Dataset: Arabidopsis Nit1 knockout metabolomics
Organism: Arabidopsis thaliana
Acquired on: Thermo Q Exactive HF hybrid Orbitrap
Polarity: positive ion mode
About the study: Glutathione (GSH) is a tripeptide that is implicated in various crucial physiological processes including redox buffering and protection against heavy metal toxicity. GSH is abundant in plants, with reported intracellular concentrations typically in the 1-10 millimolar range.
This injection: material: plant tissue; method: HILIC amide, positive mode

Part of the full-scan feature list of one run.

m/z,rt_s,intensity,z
144.9824,355,1.8e6,-
633.1226,355,1.4e6,1
379.0794,355,1.3e6,1
617.1487,355,1.2e6,1
66.1280,355,8.8e5,-
287.0554,355,8.6e5,1
92.0371,355,8.5e5,-
363.1054,355,5.7e5,1
358.1498,355,1.8e6,1
552.2084,356,3.2e6,1
573.1378,356,9.5e5,1
398.1849,356,2.7e6,1
158.0814,357,3.0e6,-
719.1230,357,2.5e6,1
409.0902,357,1.9e6,1
393.1161,357,9.9e5,1
146.9805,357,8.2e5,-
703.1492,357,5.3e6,1
219.1164,357,2.1e6,1
385.1247,357,1.5e6,1
354.1764,358,3.6e6,1
214.0777,358,8.4e5,-
175.1442,358,7.6e5,-
236.0742,358,6.5e5,-
147.0442,358,3.2e6,1
344.1027,358,1.5e6,1
165.0583,358,1.1e6,-
147.0476,358,8.7e5,-
350.0873,358,7.5e5,-
437.0786,358,7.2e5,-
421.1047,358,5.9e5,-
383.1277,358,4.4e6,1
91.0544,358,1.6e6,-
119.0493,358,1.5e6,1
132.0809,358,6.0e5,-
500.1557,359,1.9e6,1
141.0005,359,1.8e6,-
236.1396,359,1.5e6,-
365.0930,359,8.3e5,-
558.1915,359,8.2e5,-
214.1018,359,6.0e5,-
496.1061,359,1.8e6,1
366.1012,359,1.1e6,-
99.7785,359,7.3e5,-
377.1460,360,4.0e6,1
381.1120,360,2.4e6,-
479.0795,360,2.0e6,-
299.0700,360,2.0e6,1
448.2025,360,1.7e6,-
528.1807,360,1.5e6,-
312.1082,360,1.5e6,-
380.1041,360,9.3e5,-
219.0590,360,8.7e5,-
366.1276,360,6.2e5,-
171.0919,360,5.7e5,-
418.1919,360,2.2e6,-
335.0828,360,5.5e5,-
470.1452,361,5.0e6,1
483.1220,361,2.7e6,1
449.0689,361,2.7e6,1
190.0561,361,8.8e5,-
92.2759,361,7.6e5,-
304.0424,361,6.6e5,-
480.1592,361,6.4e5,-
237.1124,361,4.5e6,1
351.1016,361,2.3e6,1
498.1700,361,2.2e6,1
189.0483,361,1.9e6,-
350.0939,361,1.6e6,-
485.1660,361,1.5e6,1
174.0374,361,1.4e6,-
388.1812,361,9.4e5,1
162.0373,361,8.9e5,-
117.0574,361,8.8e5,-
208.0572,361,7.8e5,-
173.0296,361,7.6e5,-
156.0684,361,5.9e5,-
336.1169,361,5.7e5,-
336.0905,361,5.6e5,-
155.0605,361,5.5e5,-
118.0653,361,2.2e6,-
321.1449,361,1.2e6,1
90.0915,361,9.7e5,-
310.0781,362,2.8e6,-
353.1171,362,2.4e6,1
340.0794,362,2.2e6,-
148.0250,362,1.7e6,-
442.2554,362,1.7e6,1
407.0680,362,1.4e6,1
391.0939,362,9.6e5,-
92.0370,362,9.2e5,-
363.0866,362,8.0e5,-
207.0535,362,6.8e5,-
387.1387,362,6.7e5,-
595.1665,362,6.1e5,-
432.0964,362,5.9e5,-
279.1344,363,4.8e6,1
88.0759,363,4.2e6,-
130.0502,363,3.7e6,-
141.0870,363,1.8e6,-
118.0864,363,1.4e6,-
147.0766,363,1.1e6,-
139.0839,363,7.6e5,-
385.1247,363,7.0e5,-
326.1715,363,5.7e5,-
367.1691,363,8.3e5,-
502.1927,364,1.3e6,1
340.1608,364,6.8e5,-
213.1349,364,5.7e5,-
156.1134,365,4.5e6,-
523.1220,365,3.6e6,1
703.1493,365,3.5e6,1
507.1480,365,2.7e6,1
471.2707,365,2.6e6,1
148.0606,365,1.6e6,-
325.1036,365,7.5e5,-
238.1078,365,6.7e5,-
130.0501,365,3.7e6,-
719.1231,365,2.3e6,1
160.1334,365,1.2e6,-
116.0820,366,5.3e6,1
516.1806,366,2.4e6,1
163.1330,366,2.1e6,-
118.0653,366,1.9e6,-
355.0795,366,1.3e6,1
334.1501,366,9.4e5,-
339.1056,366,7.5e5,1
170.0927,367,1.8e6,1
74.0965,367,7.4e5,-
156.1134,367,3.8e6,-
356.1345,367,1.5e6,1
92.0371,367,8.8e5,-
400.1356,368,1.4e6,1
84.0445,368,1.3e6,-
118.0976,368,8.0e5,-
306.1453,368,6.3e5,-
445.1793,368,6.0e5,-
247.1769,368,5.7e5,-
61.0530,369,1.1e6,-
61.0593,369,1.1e6,-
102.1279,370,1.8e6,-
137.0460,370,1.4e6,1
328.1368,370,1.2e6,1
561.2198,370,1.0e6,1
88.0758,370,4.2e6,-
388.1212,370,2.2e6,1
118.0653,370,1.8e6,-
540.1274,371,1.4e6,1
307.0444,371,1.1e6,-
269.0884,371,8.6e5,1
502.1714,371,7.6e5,1
329.0728,371,7.4e5,1
472.1610,371,7.3e5,1
355.0963,371,1.0e6,1
367.0287,371,5.9e5,-
77.0791,372,1.5e6,1
136.0759,372,8.4e5,-
395.0744,373,3.3e6,1
372.1294,373,1.7e6,1
355.0795,373,7.3e5,1
339.1063,373,6.6e5,-
409.0208,373,5.5e5,1
374.1451,373,2.9e6,1
60.0560,373,1.9e6,-
388.1607,373,1.9e6,1
245.1322,373,7.4e5,1
379.1002,373,7.1e5,1
219.1706,373,6.0e5,-
118.0653,374,1.8e6,-
188.1283,374,8.3e5,1
214.1017,374,5.7e5,-
227.1062,374,9.8e5,-
405.1527,374,7.1e5,-
270.1550,375,2.8e6,1
418.2288,375,1.6e6,1
60.0559,375,1.2e6,-
255.1125,375,1.1e6,1
214.0803,375,5.5e5,-
234.0200,375,5.0e6,1
196.0641,375,4.9e6,1
240.1015,375,2.7e6,1
254.1172,375,9.7e5,1
352.1607,375,8.1e5,1
373.0900,375,7.8e5,-
218.0460,375,7.8e5,-
277.0688,375,4.6e6,1
261.0949,375,4.2e6,1
256.1394,375,2.7e6,1
239.1128,375,1.6e6,1
284.1708,375,1.0e6,1
88.0758,376,4.3e6,-
575.1172,376,1.4e6,1
559.1433,376,1.1e6,1
60.0562,376,8.5e5,-
487.1242,376,8.1e5,1
306.1453,376,7.9e5,1
554.1876,376,6.8e5,1
406.1511,376,5.4e5,-
310.1653,377,7.8e5,2
339.0716,377,7.6e5,-
179.0705,377,6.3e5,-
150.0549,377,9.3e5,-
405.1165,378,1.5e6,1
389.1424,378,6.4e5,1
428.1778,378,1.3e6,1
92.0370,378,7.9e5,-
511.1584,378,7.8e5,-
473.2024,378,7.7e5,1
266.1247,378,6.5e5,-
175.1192,378,5.6e5,-
118.0864,379,2.4e6,-
364.0833,379,1.2e6,1
82.5278,379,6.2e5,-
447.1634,379,5.9e5,1
151.0789,380,2.5e6,1
313.1320,380,2.3e6,1
326.1273,380,2.2e6,1
351.0879,380,2.0e6,1
371.1851,380,1.8e6,-
357.1696,380,1.4e6,1
358.1898,380,1.3e6,1
335.1139,380,1.2e6,1
348.1093,380,1.1e6,1
292.1295,380,1.1e6,1
465.2213,380,8.0e5,1
481.1955,380,7.8e5,1
443.2394,380,7.2e5,1
164.0741,380,6.2e5,-
276.1347,380,5.9e5,-
538.1331,380,1.2e6,1
517.2037,380,9.8e5,1
192.1055,380,7.2e5,-
492.1483,381,2.8e6,1
249.1271,381,2.4e6,1
308.1134,381,1.1e6,1
515.2247,381,6.8e5,1
146.1654,381,4.3e6,-
205.1009,381,1.4e6,1
84.0445,382,1.3e6,-
152.0569,382,7.8e5,-
231.1341,382,6.0e5,1
511.1585,382,1.0e6,1
207.1383,382,7.5e5,-
349.0897,382,6.5e5,1
210.1130,382,6.0e5,-
473.2023,382,5.9e5,1
495.1844,382,5.6e5,1
130.0501,382,3.2e6,-
118.0653,382,1.9e6,-
379.1580,383,3.6e6,1
395.1320,383,2.9e6,1
402.2339,383,2.9e6,1
163.1330,383,2.1e6,-
195.1230,383,1.3e6,1
74.0966,383,1.2e6,-
214.0804,383,6.0e5,-
619.2770,384,2.6e6,1
378.2062,384,1.4e6,1
362.0851,384,6.2e5,-
118.0864,384,2.6e6,-
310.1652,384,2.2e6,2
150.1127,384,1.9e6,1
657.2328,384,5.5e5,1
352.1607,385,2.2e6,1
373.0900,385,1.7e6,1
357.1160,385,7.0e5,-
380.1919,385,6.1e5,-
88.0758,386,4.4e6,-
361.0901,386,3.5e6,1
502.1715,386,7.9e5,1
92.0370,386,6.7e5,-
398.2030,386,6.3e5,-
591.1484,386,6.2e5,-
570.2188,386,5.4e5,1
353.1349,387,2.4e6,1
345.1162,387,1.8e6,1
368.1920,387,1.3e6,1
391.0907,387,5.5e5,-
333.1562,388,2.3e6,1
358.1502,388,1.9e6,1
231.1706,388,1.5e6,1
379.0795,388,1.2e6,-
443.1601,388,1.0e6,1
386.1814,388,7.8e5,1
363.1056,388,5.5e5,-
74.0966,389,2.1e6,-
465.0969,389,1.0e6,1
230.1867,389,6.4e5,-
88.0758,390,4.7e6,-
102.1279,390,1.4e6,-
87.0918,390,6.4e5,-
326.0895,390,5.9e5,1
351.1057,391,5.0e6,1
330.1763,391,4.8e6,1
151.0967,391,1.7e6,1
313.1497,391,1.1e6,1
129.1388,391,6.4e5,-
290.1979,392,4.9e6,1
325.0973,392,8.6e5,-
249.0873,392,7.3e5,-
233.1863,392,7.1e5,-
324.1557,392,6.0e5,-
146.0636,392,4.8e6,-
118.0864,392,2.6e6,-
181.0531,392,7.8e5,-
398.1927,393,1.6e6,1
90.0915,393,5.8e5,-
353.1348,394,3.4e6,1
118.0653,394,1.8e6,-
700.2821,394,1.0e6,1
160.0758,394,6.2e5,1
138.1279,394,3.8e6,1
185.1235,394,3.4e6,1
234.0984,394,3.3e6,1
136.1123,394,3.2e6,1
103.5383,394,2.5e6,-
103.5405,394,1.7e6,-
63.0258,394,1.5e6,-
134.0966,394,1.4e6,-
170.1000,394,1.1e6,-
110.0966,394,1.0e6,-
63.0269,394,1.0e6,-
396.1517,394,7.8e5,-
214.0804,395,6.3e5,-
218.1212,395,6.3e5,-
532.0747,396,1.0e6,1
130.0500,396,3.1e6,-
306.1452,396,2.9e6,1
468.2082,396,1.5e6,1
436.1439,396,9.9e5,1
84.9114,396,9.6e5,-
129.1024,396,9.4e5,-
516.1009,396,7.2e5,1
452.1179,396,6.3e5,1
235.1479,396,6.1e5,-
443.2982,396,4.6e6,1
199.0637,396,1.1e6,-
164.1106,396,8.7e5,1
545.1983,396,8.5e5,-
87.0918,396,8.3e5,-
339.1191,397,1.9e6,1
214.1014,397,5.5e5,-
355.1181,398,3.3e6,1
179.1069,398,2.6e6,1
225.0760,398,2.0e6,1
325.1074,398,1.5e6,1
163.1119,398,1.0e6,-
341.1237,398,9.2e5,1
714.2617,398,7.3e5,1
292.1296,398,6.0e5,1
130.0501,398,4.0e6,-
386.1814,398,3.4e6,1
235.1114,398,2.6e6,1
358.1139,398,1.3e6,-
102.1279,398,1.2e6,-
111.0918,398,9.7e5,1
148.0605,398,8.1e5,-
153.0760,398,7.7e5,-
373.1286,398,6.1e5,-
184.0736,398,5.6e5,-
552.2085,399,4.2e6,1
74.0965,399,3.2e6,-
161.0633,399,2.8e6,1
147.0766,399,1.7e6,-
176.0743,399,1.4e6,1
379.0431,399,1.2e6,1
132.0843,399,1.0e6,-
130.0864,399,9.8e5,-
240.0718,399,9.2e5,-
175.1192,399,8.0e5,-
148.0793,399,6.7e5,-
84.0809,399,6.7e5,-
340.0792,399,6.5e5,-
185.0448,399,6.1e5,-
118.0864,399,3.1e6,-
145.1086,399,2.6e6,1
265.1122,399,2.5e6,1
303.1457,399,2.0e6,1
84.0445,399,1.3e6,-
132.0769,399,9.4e5,-
363.0692,399,6.3e5,-
128.0708,399,6.2e5,-
545.1067,399,5.7e5,1
741.2251,399,5.5e5,-
332.1345,400,1.6e6,1
340.0891,400,6.7e5,-
482.2603,400,1.0e6,1
233.1863,400,8.7e5,1
254.1173,401,3.8e6,1
248.0357,401,1.7e6,-
475.1583,401,1.3e6,1
268.1330,401,1.2e6,1
459.1843,401,1.1e6,1
310.0781,401,5.7e5,-
232.0618,401,5.4e5,-
74.0966,402,3.5e6,1
95.0605,402,1.1e6,-
115.1232,402,5.8e5,-
129.1388,402,1.4e6,-
84.0445,402,1.3e6,-
